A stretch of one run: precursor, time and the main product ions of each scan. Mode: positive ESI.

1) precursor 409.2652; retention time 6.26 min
strong (>30%): 409.2669
medium (5-30%): 97.0648 107.0845 109.1001 121.0977 125.0951 131.1559 133.0972 154.1032 156.0892 161.1343 168.0712 175.1112 184.1286 189.0200 209.1868 214.0636 223.1267 227.1844 269.1492 286.3392 291.1812 292.2068 299.1681 324.6652 329.2241 345.1977 369.8620 370.1909 371.2603 391.2545 393.3638 406.7786 407.2603 407.3128 407.7168

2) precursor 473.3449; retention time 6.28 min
strong (>30%): 473.3452
weak (<5%): 91.0660 95.0634 105.9804 107.0887 109.0960 121.1051 129.0746 145.0697 145.1093 148.0157 155.1492 159.0812 160.1347 165.0636 173.0990 175.1019 179.1231 181.1219 209.1351 231.0824 233.0634 239.1096 240.1346 242.1601 257.2212 285.1966 339.2757 347.1831 353.2613 365.1964 375.0928 394.3186 429.8760 471.2948 471.3376

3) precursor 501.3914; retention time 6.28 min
strong (>30%): 501.3882
medium (5-30%): 93.0777 119.0822 138.0930 144.1014 151.1189 165.1303 168.1125 172.1063 177.1195 181.0579 197.1233 207.1378 211.1355 213.1164 218.1854 219.0586 227.1486 233.1059 234.1149 247.0737 247.1925 251.0969 252.0841 261.1073 261.2229 294.1340 315.1486 327.2106 333.1653 417.2582 439.3479 455.3242 498.3114 499.3057 499.3774

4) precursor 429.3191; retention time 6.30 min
strong (>30%): 429.3206
weak (<5%): 60.0513 95.0869 97.0670 99.9999 118.9088 118.9522 133.1034 135.0768 137.1321 161.1101 164.1785 165.8131 171.0620 172.1247 180.9802 186.1337 187.0408 199.1359 206.7955 209.0548 237.0786 251.0750 260.1188 265.1425 291.2257 308.1006 313.2773 317.1004 342.8637 368.1933 371.2405 371.3900 381.0433 407.0312 427.2867

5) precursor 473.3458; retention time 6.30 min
strong (>30%): 473.3455
medium (5-30%): 97.0983 103.0553 123.1525 130.0812 145.1006 147.0428 152.0738 153.0513 161.0597 161.1329 162.1390 168.1024 171.1114 172.1273 179.0673 179.1152 183.1346 221.1977 225.0726 226.1759 245.1493 245.1835 245.2271 247.0365 247.1052 288.8384 289.1156 331.1978 363.2538 400.0332 401.2738 423.3259 439.3524 471.3036 471.3510

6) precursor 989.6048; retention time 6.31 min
strong (>30%): 989.6073
medium (5-30%): 107.0538 121.1034 125.0975 147.1147 149.0533 177.0932 184.0749 207.1288 229.1689 237.1154 263.1679 283.1488 287.1849 293.1733 347.0944 365.1495 372.1744 373.2354 405.1400 419.3546 429.2705 440.3324 498.3200 501.3926 571.2942 572.3194 627.3804 643.4325 659.3651 733.3715 734.3801 827.5571 828.5549 986.6375 987.4937

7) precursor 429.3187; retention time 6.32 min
strong (>30%): 429.3191
medium (5-30%): 125.0929 165.1198 176.0677 187.1929 188.0945 217.1586 225.1675 322.3406 324.2820 324.6689 324.8158
weak (<5%): 95.0808 109.0752 119.9147 121.1043 131.0831 134.1215 147.1149 159.1172 161.1295 170.0905 173.1249 185.1256 189.0392 191.1117 193.1209 198.1380 199.0963 199.1398 200.1189 213.1918 298.1613 328.3517 426.2925 427.2847

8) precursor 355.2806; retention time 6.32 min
strong (>30%): 355.2812
medium (5-30%): 95.0479 106.0397 107.0454 107.1012 109.0461 123.0112 129.0648 139.1112 147.1125 160.1221 175.0639 177.1035 179.0405 197.1372 201.1582 213.1221 219.1351 239.0511 245.1583 293.1866 295.2022 317.2169 320.2663 327.2393 352.1595 353.2537

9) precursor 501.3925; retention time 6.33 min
strong (>30%): 501.3902
medium (5-30%): 95.0847 97.0982 109.1001 122.0603 131.0831 174.1338 199.0290 199.0795 199.1412 201.1751 203.1769 210.9968 211.0661 229.1127 230.1553 232.1020 249.0498 273.1176 303.2022 337.2204 338.2801 343.2095 351.1938 415.2839 427.2578 433.1936 441.2921 453.8190 484.4098 497.2065 498.3081 498.3268 498.8351 499.3017 499.3691

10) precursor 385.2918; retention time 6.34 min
strong (>30%): 385.2896
medium (5-30%): 106.0724 107.0824 109.0689 113.0903 129.0670 132.0478 149.0603 153.0510 173.1354 175.1112 181.0490 183.1208 199.1159 207.0619 209.0458 227.0765 228.0333 233.0632 235.1685 245.0741 248.9868 262.1523 265.2585 298.1852 320.3016 323.1942 325.7588 326.1249 326.1967 334.0545 337.1361 343.1613 358.1549 359.0925 368.1773

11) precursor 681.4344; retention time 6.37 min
strong (>30%): 681.4321
medium (5-30%): 93.0673 107.0824 109.1056 117.0727 125.0951 127.0798 127.1105 133.1026 184.0748 187.1466 211.0951 243.1282 325.1930 326.2036 375.2465 376.2422 379.2651 388.7234 451.2934 491.3025 493.3332 494.3266 495.2688 627.3376 663.4384 677.4742 678.4830 679.4421
weak (<5%): 125.0017 145.0990 148.9705 177.1193 282.1721 417.2970 569.3313

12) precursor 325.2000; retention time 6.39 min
strong (>30%): 325.1955
medium (5-30%): 91.0523 93.0731 103.0510 104.0425 105.0672 109.0608 133.0941 140.9795 150.9598 155.0154 175.1427 192.0694 200.0175 201.0565 210.2262 215.0188 217.7977 269.1356 270.1515 279.2371 300.0938 315.8157 323.1687

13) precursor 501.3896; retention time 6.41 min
strong (>30%): 501.3908
medium (5-30%): 109.1145 123.0440 125.1083 133.1106 150.0985 153.1468 160.1143 161.1071 167.0851 175.0663 185.1335 191.1471 193.0791 195.0958 210.1049 227.1259 233.1175 238.1753 249.1843 259.1633 299.1746 302.1708 319.1849 321.2273 331.1282 344.2227 379.3324 389.2014 401.2579 443.3367 443.5289 480.2865 499.3257 499.3721
weak (<5%): 124.9927

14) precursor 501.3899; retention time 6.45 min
strong (>30%): 501.3944
medium (5-30%): 97.0275 145.1029 157.0967 158.9715 159.1169 172.1085 179.1067 187.1585 189.1592 195.0818 197.0866 215.1848 225.0104 259.1280 272.1747 275.1945 277.2235 277.2533 283.1680 295.2278 298.0509 313.2129 336.2017 378.6935 385.2806 400.1790 403.1998 403.2397 424.3110 441.3413 443.3252 485.2276 485.3354 486.3320 499.3671

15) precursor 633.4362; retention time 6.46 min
strong (>30%): 631.4238 633.4326
medium (5-30%): 109.0647 109.0875 131.0033 133.0963 151.1213 153.0903 167.0749 173.1228 175.1001 193.1309 217.1466 229.9590 243.2440 249.1174 295.2737 305.1715 317.1315 317.1751 319.1853 333.1868 333.2553 338.2029 415.2739 419.2396 430.2589 437.3781 446.3267 488.4571 491.3294 497.3302 507.3843 519.6221 571.6179 630.2358

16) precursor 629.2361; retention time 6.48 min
strong (>30%): 105.0325 261.1082 317.1753 627.3719 629.2372
medium (5-30%): 95.0517 105.0641 117.0791 121.0985 133.1003 153.1026 173.0993 184.0449 194.0835 205.8867 207.1355 223.1563 274.1633 294.1575 312.2603 315.1495 322.1940 333.1628 335.1998 337.1032 337.2203 385.2342 401.4733 409.1295 409.1858 410.1286 507.1987 513.3681 604.2997 626.4083 627.4217

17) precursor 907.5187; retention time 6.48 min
strong (>30%): 249.1488 283.0161 331.2221 629.4772 647.4793 648.4747 749.3993 904.5157 905.5406 905.5496 907.5217
medium (5-30%): 94.1253 201.1693 235.0892 275.2160 311.2597 317.2166 345.2493 361.1981 415.2176 427.2821 437.2644 447.3030 498.3951 507.2725 630.4783 649.5034 665.4714 665.5030 691.4235 721.4031 737.4439 789.4234 904.5790 905.5740 905.6450

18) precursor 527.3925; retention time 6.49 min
strong (>30%): 329.2023 527.3863
medium (5-30%): 95.0802 111.0822 121.1042 123.1190 131.0853 169.0133 185.2337 188.1462 199.1327 209.0314 217.1496 227.2413 249.1533 261.1391 266.1531 271.1558 291.1938 297.1729 299.2024 308.1908 335.2211 337.2383 339.1637 355.2245 363.2210 372.3094 387.2453 413.2733 441.2865 471.3018 488.3693 502.5498 525.3334 525.3746

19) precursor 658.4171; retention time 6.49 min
strong (>30%): 143.1123 167.1088 184.0773 317.1660 455.3464 467.3214 469.3298 471.3522 473.3640 505.3799 575.4155 641.4283 655.4495 656.4476 658.4188
medium (5-30%): 109.1021 127.1136 149.1350 189.1273 211.0688 211.0965 227.1317 249.1782 254.1400 312.2584 319.1947 331.2233 347.2153 361.2004 401.2562 435.3220 496.3448 499.3657 546.3487 621.5190 638.4551

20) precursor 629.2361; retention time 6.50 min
strong (>30%): 261.1106 317.1712 409.1240 629.2367
medium (5-30%): 105.0663 107.1009 133.1056 134.9056 145.0725 147.0787 153.0896 159.1156 163.0753 167.0134 243.0952 253.2059 262.1091 267.0135 311.2446 315.1625 333.1630 337.1034 339.2608 343.7216 403.3083 410.1384 417.7715 431.2773 457.3125 507.2111 508.2079 513.3453 534.3271 568.3713 627.3228 627.4041

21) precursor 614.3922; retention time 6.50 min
strong (>30%): 614.3940
medium (5-30%): 94.0791 125.9595 133.0758 149.0895 160.1346 161.1291 195.1003 213.1802 243.1357 249.1062 277.1759 299.1553 317.1794 321.2470 325.2341 357.2863 377.2375 389.3080 435.3222 475.2239 497.5834 611.3857 611.4230 612.4063
weak (<5%): 145.0840 162.1033 217.1279 303.1744 324.1889 327.2176 349.2067 437.3385 443.3167 456.3613 501.1802

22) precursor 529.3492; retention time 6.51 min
strong (>30%): 527.3434 527.3770 529.3469
medium (5-30%): 149.1380 153.0584 159.1202 165.0878 165.9743 185.1418 187.1089 197.1316 223.1386 231.1004 247.1830 247.2612 277.1798 297.1766 319.1808 329.2386 330.2026 339.1942 343.2168 346.8437 347.2263 355.2284 363.2210 375.2120 387.2572 399.2932 407.3258 412.4159 415.2798 431.2735 432.2721 511.3385 513.3554

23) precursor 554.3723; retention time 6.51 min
strong (>30%): 554.3707
medium (5-30%): 149.1307 241.1461 497.3511 505.1701 537.3856 551.3432 552.3394
weak (<5%): 110.0617 151.1212 159.1081 175.1139 183.1155 193.1409 199.1455 213.1337 218.1236 229.1527 250.1429 267.1546 295.2249 311.1442 311.2669 319.2706 367.7007 370.2330 370.3058 379.6893 390.2619 451.3527 481.3817 494.3287 497.4237 539.3899 551.9287 552.5325

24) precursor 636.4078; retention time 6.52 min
strong (>30%): 633.4379 636.4109
medium (5-30%): 95.0886 109.0689 163.1498 167.1084 169.0961 171.1022 194.0975 197.1595 205.1229 207.0383 222.1477 255.1651 285.1871 308.2433 311.2592 317.1727 318.1802 319.1933 325.1931 355.2737 371.2553 405.3074 424.2790 451.3217 475.3366 481.3424 483.8759 524.3380 593.3740 619.4022 633.3449 634.3314 634.3846 634.4298

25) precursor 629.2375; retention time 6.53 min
strong (>30%): 261.1096 409.1286 629.2368
medium (5-30%): 105.0333 119.8973 163.0728 165.0919 170.0931 175.1129 187.1065 261.1493 262.1123 265.1259 267.1620 276.1196 287.0880 345.2056 388.2439 410.1312 431.2809 437.3369 507.2010 508.2068 529.3630 592.3744 592.8788 627.3796 627.4244
weak (<5%): 151.1114 171.1060 181.0923 189.0280 193.1193 319.1933 351.2097 438.3063

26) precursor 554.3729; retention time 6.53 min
strong (>30%): 554.3709
medium (5-30%): 70.0930 123.1170 161.1433 191.1639 195.1032 283.0848 487.3288 534.3787 535.4238 537.3747 539.0278 551.3405 551.4020 552.3512
weak (<5%): 125.0573 127.8478 143.1077 149.0628 151.0794 155.1071 171.1056 176.1047 206.1181 209.1088 243.1729 247.1674 265.1718 267.1533 301.1835 332.1784 377.2059 383.2778 451.2640 472.3069 533.3303

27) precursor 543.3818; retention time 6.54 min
strong (>30%): 95.0886 109.1035 113.0925 145.0999 189.1673 211.1701 215.1692 221.0771 227.1294 245.1405 249.1972 251.2228 251.3174 259.2181 261.1105 261.1523 277.1736 283.0915 293.1718 325.2172 331.2180 355.1023 371.2485 374.8385 405.2599 417.1661 425.2708 435.2626 468.2622 469.3055 505.3802 525.2855 529.3722 541.3132 541.3493 541.3795

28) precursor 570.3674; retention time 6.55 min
strong (>30%): 570.3669
medium (5-30%): 567.3688 568.3737
weak (<5%): 91.0393 95.0866 121.0977 139.1064 147.1196 183.1019 227.0345 227.1244 233.1936 239.0829 239.1369 246.0930 250.2151 265.1322 267.2018 269.1099 289.2332 303.1593 331.1753 340.1951 383.2960 387.2467 388.2705 417.7508 421.7635 425.7380 427.2944 434.2358 514.3622 568.1188 568.3610

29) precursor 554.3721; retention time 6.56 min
strong (>30%): 554.3743
medium (5-30%): 166.1279 183.1042 227.1356 255.2267 311.2457 365.3099 488.3165 551.3232 551.3578 552.3299 552.3732
weak (<5%): 126.8850 131.0762 133.0845 137.0549 153.1444 163.1250 171.1048 176.0623 191.1060 193.1297 207.1039 209.1163 259.2018 277.2503 285.1727 290.1707 315.2117 318.1935 371.2665 379.3210 487.3326 522.4044 533.3228 535.4072

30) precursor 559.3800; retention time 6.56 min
strong (>30%): 557.4147 559.3754
medium (5-30%): 123.1213 134.8524 141.0881 142.1387 171.1032 177.0858 177.8130 183.0481 183.1288 187.1447 191.0043 193.1192 193.1511 228.1300 249.0244 277.1750 283.1447 305.1543 311.2538 347.1842 367.2071 439.7642 459.1118 471.3692 474.2488 485.3639 502.3119 526.3320 526.8447 544.3777 555.8827 556.4089 556.8503 557.3458

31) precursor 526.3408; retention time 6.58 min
strong (>30%): 526.3404
weak (<5%): 74.9729 121.0671 121.1008 133.1108 141.1283 165.0891 166.0927 179.1017 188.0999 201.1441 203.1825 221.1560 245.2143 267.1501 275.2807 277.1797 285.2300 296.0258 330.2162 347.1771 363.2191 387.2478 388.2492 423.2680 440.2776 441.3171 471.3088 483.3877 509.3260 515.7995 523.3180 523.3557 524.3089 524.3547 524.7069

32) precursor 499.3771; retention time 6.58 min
strong (>30%): 499.3734
medium (5-30%): 103.9939 107.0846 119.0929 121.1034 131.0854 133.0975 153.0887 156.8105 174.1391 175.0665 190.0165 193.1153 194.0892 195.1255 197.1344 223.0882 229.1488 243.0892 249.1376 284.1933 288.1726 304.2001 305.2275 306.1697 311.2599 321.2313 350.2776 383.2489 441.3171 451.1711 451.3020 468.2578 475.1069 480.3570 497.3752

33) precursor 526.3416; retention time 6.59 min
strong (>30%): 526.3411
weak (<5%): 81.9623 95.0983 123.0796 125.0535 149.1369 173.1345 183.1157 187.1060 190.0907 191.1048 194.1243 199.0993 201.1273 209.1170 233.1131 261.1844 319.1910 321.1852 329.1989 334.2476 345.1981 370.2257 387.2446 388.2497 411.2420 413.2614 470.7960 471.3064 472.0696 487.3906 501.4235 507.8377 511.3516 523.3609 524.3573

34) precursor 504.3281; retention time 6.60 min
strong (>30%): 504.3271
medium (5-30%): 233.1157 293.2087 295.2220 501.3535
weak (<5%): 123.0840 135.0882 135.1175 145.1033 147.1142 149.1357 179.1125 187.0761 190.0961 194.1642 195.0966 211.1365 234.1194 238.1022 265.0966 292.1901 294.2193 317.1781 331.1815 331.2226 349.9989 366.1471 366.3107 374.7349 375.2359 387.3178 415.2153 451.3404 479.0291 479.1510 502.3399

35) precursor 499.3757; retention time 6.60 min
strong (>30%): 499.3746
medium (5-30%): 74.9334 105.0755 107.0839 121.1008 125.0930 131.0536 131.0969 132.0937 135.0836 153.0906 155.0874 159.0799 166.0948 169.0859 185.1420 191.1091 199.0348 199.1526 209.1180 225.1124 232.0053 261.1041 277.1051 277.1746 304.0825 307.2111 325.2247 337.2315 363.0451 373.1660 378.2071 423.3338 457.2468 496.3103 497.3443

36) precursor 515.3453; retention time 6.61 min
strong (>30%): 513.3596
medium (5-30%): 109.1002 116.0767 156.1142 166.1333 188.1019 202.1014 215.1445 225.2288 233.0756 233.1121 243.1514 262.1880 271.1660 280.1587 285.1799 295.1853 301.1872 315.1734 315.2934 321.1638 339.2025 339.2758 375.3086 381.3109 397.2709 398.2785 398.3366 399.2884 455.3159 471.3484 482.3157 498.3631 506.7808 512.8417 513.2672

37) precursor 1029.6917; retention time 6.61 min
strong (>30%): 1029.6974
medium (5-30%): 73.0452 109.0960 128.1021 129.0717 164.0078 172.0855 175.1470 181.0978 191.1751 203.1260 225.1333 225.1721 273.1539 273.1766 277.8271 278.1388 291.1966 321.2708 335.1497 338.2072 405.2197 421.2556 429.2632 517.2822 521.3312 527.3342 531.3702 539.3931 541.2789 549.3163 578.4531 647.4026 1025.6255 1027.6588 1027.8428

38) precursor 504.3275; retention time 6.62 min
strong (>30%): 504.3273
weak (<5%): 95.0865 109.0688 147.1184 153.0903 161.0997 163.1504 175.1381 179.1361 189.0855 193.1290 209.1118 233.1139 235.1248 249.1405 250.2245 267.1270 273.1824 279.2769 285.2465 293.2146 295.2252 319.1602 361.2887 361.9315 391.3032 411.2332 416.4553 443.2047 463.3197 463.9774 487.2932 501.3711 501.8100 502.3143 502.3875

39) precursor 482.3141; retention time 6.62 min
strong (>30%): 482.3157
weak (<5%): 57.9981 109.1062 112.0797 123.0772 125.0923 133.0802 139.1064 142.0865 150.1619 151.1055 159.1221 166.1253 175.1577 177.1165 193.1256 199.1270 199.1494 203.1851 218.1117 221.0877 251.1248 269.2306 307.1966 310.8704 311.2281 351.2642 369.2779 417.3322 422.2700 454.3566 468.3650 469.3122 479.3256 480.3475 480.4022

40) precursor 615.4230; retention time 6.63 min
strong (>30%): 615.4232
medium (5-30%): 54.0706 121.0648 161.0946 191.0986 193.1129 212.1535 219.1348 223.0909 229.1967 231.1757 249.1656 279.1879 289.9743 317.1743 317.2236 318.1805 331.2509 335.2583 345.2079 363.2066 379.2474 391.2520 409.3442 420.0786 453.3526 459.2995 468.0165 488.3443 497.3523 502.3326 547.3578 559.2914 596.4360 601.2874 613.4127

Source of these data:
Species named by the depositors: Homo sapiens
MS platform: maXis
Study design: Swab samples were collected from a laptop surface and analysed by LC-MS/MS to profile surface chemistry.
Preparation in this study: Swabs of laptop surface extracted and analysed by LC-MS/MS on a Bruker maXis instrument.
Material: laptop surface swab
Setting: laptop surface
Project: laptop v3
